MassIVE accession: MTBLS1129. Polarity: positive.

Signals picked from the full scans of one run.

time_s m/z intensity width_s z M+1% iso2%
249 726.454 3.0e4 2 - - -
249 726.255 2.7e4 2 - - -
249 608.057 2.7e4 2 3 134 -
249 735.261 2.5e4 2 - - -
249 600.712 2.5e4 2 2 117 -
249 606.201 2.5e4 2 - - -
249 610.703 2.4e4 2 - - -
249 727.049 2.4e4 2 - - -
249 613.711 2.2e4 2 - - -
249 612.709 2.2e4 2 2 54 -
249 904.551 2.2e4 2 2 63 -
249 728.241 2.0e4 2 - - -
249 904.805 1.9e4 2 - - -
249 914.319 1.7e4 2 2 82 -
249 612.879 1.6e4 1 - - -
249 726.057 1.6e4 2 - - -
249 728.042 1.4e4 2 - - -
249 903.055 1.4e4 1 2 153 -
249 610.855 1.3e4 2 - - -
249 606.554 1.2e4 2 - - -
249 916.050 1.2e4 2 1 78 -
249 619.709 1.0e4 2 - - -
249 621.358 8.7e3 2 - - -
249 729.224 8.5e3 1 - - -
249 611.199 7.7e3 1 - - -
249 524.613 7.7e3 1 - - -
249 528.471 7.7e3 2 - - -
249 525.606 6.3e3 1 - - -
249 624.065 3.2e4 3 - - -
249 609.704 3.1e4 3 3 137 -
249 736.057 2.7e4 2 - - -
249 736.252 2.7e4 2 1 64 -
249 735.059 2.6e4 2 - - -
249 624.382 2.3e4 2 3 173 -
249 914.565 2.0e4 2 1 93 -
249 736.450 1.8e4 2 1 63 -
249 737.047 1.8e4 2 - - -
249 915.804 1.8e4 2 - - -
249 620.218 1.8e4 2 2 87 -
249 735.859 1.8e4 2 - - -
